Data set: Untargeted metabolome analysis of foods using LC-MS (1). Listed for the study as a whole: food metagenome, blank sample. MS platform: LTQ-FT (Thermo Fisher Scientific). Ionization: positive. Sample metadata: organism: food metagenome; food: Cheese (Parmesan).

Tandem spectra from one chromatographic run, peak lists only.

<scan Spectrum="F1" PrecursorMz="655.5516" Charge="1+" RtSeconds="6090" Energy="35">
<mzs>639.441 637.953 483.896 474.291 570.698 620.637 607.476 385.473 628.641 271.020 521.328 467.316 638.721 537.808 536.655 480.759 383.355 455.382 460.702 595.647 610.500 427.771</mzs>
<intensities>1000 382 231 224 218 216 200 181 169 156 154 135 134 131 130 101 99 93 92 90 87 77</intensities>
</scan>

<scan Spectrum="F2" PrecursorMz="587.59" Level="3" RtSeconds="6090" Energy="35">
<mzs>293.415 361.265 531.538 303.323 333.141 321.099 275.337 263.224 410.958 251.308 291.564 569.564 551.073 543.108 505.516</mzs>
<intensities>1000 999 756 398 387 323 217 143 106 105 92 85 45 39 33</intensities>
</scan>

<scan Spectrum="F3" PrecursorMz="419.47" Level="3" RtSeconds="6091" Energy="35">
<mzs>293.466 275.216 333.539 291.431 363.547 247.072</mzs>
<intensities>1000 283 175 142 110 46</intensities>
</scan>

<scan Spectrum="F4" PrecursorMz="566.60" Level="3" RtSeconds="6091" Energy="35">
<mzs>263.177 272.081 253.142 217.081 182.893 179.101 213.299 239.726 189.138 218.380 185.116 175.014</mzs>
<intensities>1000 725 693 251 237 205 149 148 138 111 93 62</intensities>
</scan>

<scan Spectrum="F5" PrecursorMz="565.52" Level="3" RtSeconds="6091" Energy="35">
<mzs>253.140 217.147 178.973 235.263 225.471 291.208 197.444 163.051 220.991 207.149 337.803 161.388 205.042 263.597 211.222 245.367 281.108 189.157 239.211 253.752</mzs>
<intensities>1000 464 265 179 153 145 133 105 99 93 92 74 68 66 66 66 62 57 55 31</intensities>
</scan>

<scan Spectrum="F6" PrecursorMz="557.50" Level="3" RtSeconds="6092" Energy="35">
<mzs>273.263 245.175 262.976 301.409 291.315</mzs>
<intensities>1000 558 353 337 163</intensities>
</scan>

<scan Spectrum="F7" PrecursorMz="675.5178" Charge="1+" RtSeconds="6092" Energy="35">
<mzs>587.585 419.443 293.256 321.348 447.390 559.468 565.406 657.427 558.334 383.218</mzs>
<intensities>1000 313 304 202 136 75 42 39 37 29</intensities>
</scan>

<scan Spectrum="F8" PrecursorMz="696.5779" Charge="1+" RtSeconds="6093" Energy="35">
<mzs>592.547 680.355 398.438 564.550 397.373 565.564 593.622 591.510 679.419 409.405 610.561 383.437 410.490 451.384 399.338 411.316 681.378 425.292 452.349 563.925 274.160 662.611</mzs>
<intensities>1000 739 538 383 307 280 234 168 142 132 129 126 120 105 99 88 84 79 76 76 57 56</intensities>
</scan>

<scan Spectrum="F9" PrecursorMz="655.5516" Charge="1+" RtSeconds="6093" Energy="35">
<mzs>521.494 639.563 638.614 535.538 503.508 637.525 467.422 407.232 613.621 507.379 620.680 386.476 465.396 595.402 437.175 539.702 385.400 396.683 411.030 474.579 339.358 337.058</mzs>
<intensities>1000 750 477 255 236 234 227 196 186 167 149 141 138 135 127 125 118 117 115 112 109 105</intensities>
</scan>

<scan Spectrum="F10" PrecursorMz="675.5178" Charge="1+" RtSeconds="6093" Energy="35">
<mzs>589.605 588.583 421.449 293.326 323.368 420.397 295.314 419.289 322.295 561.683 587.575 321.256 566.445 294.316 383.311 377.416 560.832 549.644 355.243 405.289 505.356 447.479</mzs>
<intensities>1000 481 232 180 165 136 117 110 80 78 73 49 49 48 45 43 41 37 34 31 31 23</intensities>
</scan>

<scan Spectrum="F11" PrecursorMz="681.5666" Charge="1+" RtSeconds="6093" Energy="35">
<mzs>509.565 662.817 592.606 383.320 423.285 663.636 424.422 649.705 369.398 613.700 537.553 323.306 611.322 480.035 408.237 564.838 645.275 324.357 451.305 565.799 576.850 394.317</mzs>
<intensities>1000 717 543 453 452 371 363 363 345 344 330 261 256 254 243 243 237 232 220 213 202 180</intensities>
</scan>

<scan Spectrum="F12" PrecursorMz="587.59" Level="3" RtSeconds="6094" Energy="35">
<mzs>361.285 321.425 293.304 531.744 511.524 294.066 302.871 333.412 543.736 275.304 487.809</mzs>
<intensities>1000 917 880 858 642 335 329 327 205 167 125</intensities>
</scan>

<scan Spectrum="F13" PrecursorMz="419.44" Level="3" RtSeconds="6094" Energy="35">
<mzs>333.367 293.248 363.500 247.196 294.142</mzs>
<intensities>1000 527 433 290 262</intensities>
</scan>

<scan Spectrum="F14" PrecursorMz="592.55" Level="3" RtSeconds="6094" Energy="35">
<mzs>253.381 236.087 484.626 217.225 538.282 245.257 263.416 245.963</mzs>
<intensities>1000 640 600 424 343 283 271 220</intensities>
</scan>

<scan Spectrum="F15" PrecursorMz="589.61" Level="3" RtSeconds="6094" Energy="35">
<mzs>277.142 363.433 533.581 251.203 323.556 361.603 184.881 351.273 417.224 392.602 304.134</mzs>
<intensities>1000 524 346 338 296 290 258 235 172 170 121</intensities>
</scan>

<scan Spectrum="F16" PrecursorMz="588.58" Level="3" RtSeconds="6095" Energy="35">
<mzs>533.270 293.461 532.424 321.409 335.285 294.296 322.425 362.500 348.931 363.502 323.333 334.502 274.642 496.679 179.035 558.497</mzs>
<intensities>1000 715 572 500 371 317 309 227 224 223 133 84 76 61 61 61</intensities>
</scan>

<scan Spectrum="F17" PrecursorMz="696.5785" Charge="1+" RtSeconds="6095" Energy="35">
<mzs>592.520 680.598 397.394 383.400 565.609 593.696 398.196 591.577 426.323 665.929 425.489 681.414 679.696 418.249 274.200 564.740 653.645 316.101 537.190 610.540 628.728 435.883</mzs>
<intensities>1000 835 370 290 283 269 175 172 163 154 152 139 138 137 135 132 121 114 114 112 104 101</intensities>
</scan>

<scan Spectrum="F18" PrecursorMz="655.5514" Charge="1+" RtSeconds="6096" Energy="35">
<mzs>638.821 385.302 384.357 639.596 403.463 610.581 404.423 325.087 637.298 371.115 220.798 614.497 611.233 373.453 427.168 512.459 626.506 386.717 428.508 375.400 455.695 474.210</mzs>
<intensities>1000 469 296 296 207 195 188 185 183 179 176 170 157 156 153 141 136 135 126 122 121 117</intensities>
</scan>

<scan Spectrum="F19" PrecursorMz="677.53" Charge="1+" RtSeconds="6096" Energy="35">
<mzs>589.588 588.628 420.443 449.481 421.328 294.268 419.325 587.601 293.256 321.322 295.296 448.676 561.532 322.362 383.450 447.395 566.643 405.344 658.457 560.691 377.231 313.369</mzs>
<intensities>1000 833 306 281 246 170 168 150 138 119 119 112 107 91 83 74 41 39 39 36 27 26</intensities>
</scan>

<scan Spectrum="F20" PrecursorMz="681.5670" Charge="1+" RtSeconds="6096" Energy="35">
<mzs>592.593 663.498 553.529 617.425 326.129 398.199 417.298 626.259 351.289 662.546 635.472 637.679 519.513 286.335 435.385 565.720 506.556 564.354 446.986 623.781 441.274 444.068</mzs>
<intensities>1000 665 577 405 337 328 306 265 240 240 211 195 186 183 181 171 169 168 159 155 153 151</intensities>
</scan>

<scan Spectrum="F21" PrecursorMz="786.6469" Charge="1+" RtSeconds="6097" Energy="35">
<mzs>567.563 637.161 769.490 768.741 565.641 566.547 474.261 742.392 538.666 355.377 594.567 705.380 502.832 544.454 701.994 758.594 383.249 635.527 697.681 427.801 616.832 381.241</mzs>
<intensities>1000 776 774 710 554 467 452 433 407 398 371 366 331 325 322 321 269 267 259 254 234 228</intensities>
</scan>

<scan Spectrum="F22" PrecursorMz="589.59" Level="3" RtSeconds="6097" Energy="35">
<mzs>363.386 533.499 371.720 277.331 293.314 249.371 334.293 341.058 294.184 295.191</mzs>
<intensities>1000 917 495 425 396 300 193 126 125 84</intensities>
</scan>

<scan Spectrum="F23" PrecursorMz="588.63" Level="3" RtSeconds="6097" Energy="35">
<mzs>532.657 362.476 361.524 293.251 294.386 334.277 277.245 514.420 321.398 323.258 335.304 363.117 571.675 305.204 292.547 533.474 275.127 303.287 350.986 332.091 322.342 264.450</mzs>
<intensities>1000 830 706 544 488 465 407 346 344 276 250 248 227 219 163 162 141 138 129 107 98 82</intensities>
</scan>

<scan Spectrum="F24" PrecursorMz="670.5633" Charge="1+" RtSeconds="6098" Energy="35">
<mzs>565.521 397.380 652.989 383.348 425.337 355.399 537.608</mzs>
<intensities>1000 625 416 211 131 105 54</intensities>
</scan>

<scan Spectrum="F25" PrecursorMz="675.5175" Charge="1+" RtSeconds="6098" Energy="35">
<mzs>589.622 588.593 421.434 449.434 420.467 561.649 293.281 419.345 323.303 295.369 587.581 294.307 322.312 560.667 383.324 321.276 405.356 285.346 355.400 339.350 377.270 505.369</mzs>
<intensities>1000 726 263 257 255 174 162 144 143 114 110 103 91 46 41 40 36 34 29 27 25 25</intensities>
</scan>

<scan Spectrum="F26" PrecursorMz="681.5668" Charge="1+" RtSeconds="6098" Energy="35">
<mzs>592.912 452.458 663.734 635.818 466.544 575.997 509.493 324.298 525.451 643.409 651.833 411.344 351.430 593.675 565.598 412.467 481.410 422.231 483.316 564.615 632.450 383.423</mzs>
<intensities>1000 780 737 551 417 376 370 364 302 280 274 265 260 254 234 222 215 215 207 200 177 151</intensities>
</scan>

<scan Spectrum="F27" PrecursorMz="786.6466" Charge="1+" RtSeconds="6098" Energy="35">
<mzs>383.160 567.689 566.380 769.030 549.450 381.329 355.114 741.334 637.665 386.667 565.768 425.218 438.142 384.274 769.980 742.623 641.851 698.528 589.732 614.735 426.489 750.934</mzs>
<intensities>1000 893 441 254 253 241 240 225 204 182 172 167 164 163 145 142 115 112 99 98 93 89</intensities>
</scan>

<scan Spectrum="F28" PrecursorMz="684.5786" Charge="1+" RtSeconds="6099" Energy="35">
<mzs>565.571 397.426 383.443 425.334 355.318 537.616 253.172 495.669 666.437</mzs>
<intensities>1000 514 295 151 90 63 31 28 24</intensities>
</scan>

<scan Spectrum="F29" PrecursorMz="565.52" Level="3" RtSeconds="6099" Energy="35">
<mzs>253.142 263.177 235.158 245.231 281.381 271.102 165.007 217.247 313.403 206.923 193.157 239.337 211.275 179.213 225.293 221.200 355.537 169.110 337.356 161.145 175.075 177.334</mzs>
<intensities>1000 323 265 253 241 157 139 132 103 102 101 82 81 73 69 64 53 41 41 40 37 35</intensities>
</scan>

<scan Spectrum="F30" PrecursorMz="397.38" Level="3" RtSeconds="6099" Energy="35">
<mzs>253.100 271.093 235.296 217.192 151.155 137.086 225.144 161.066 207.068 193.154 121.037 165.164 211.241 119.081 153.047 183.129 179.004 175.035 135.077 133.186 125.055 188.928</mzs>
<intensities>1000 253 245 240 88 67 55 54 49 46 42 39 36 35 35 31 28 25 23 22 21 20</intensities>
</scan>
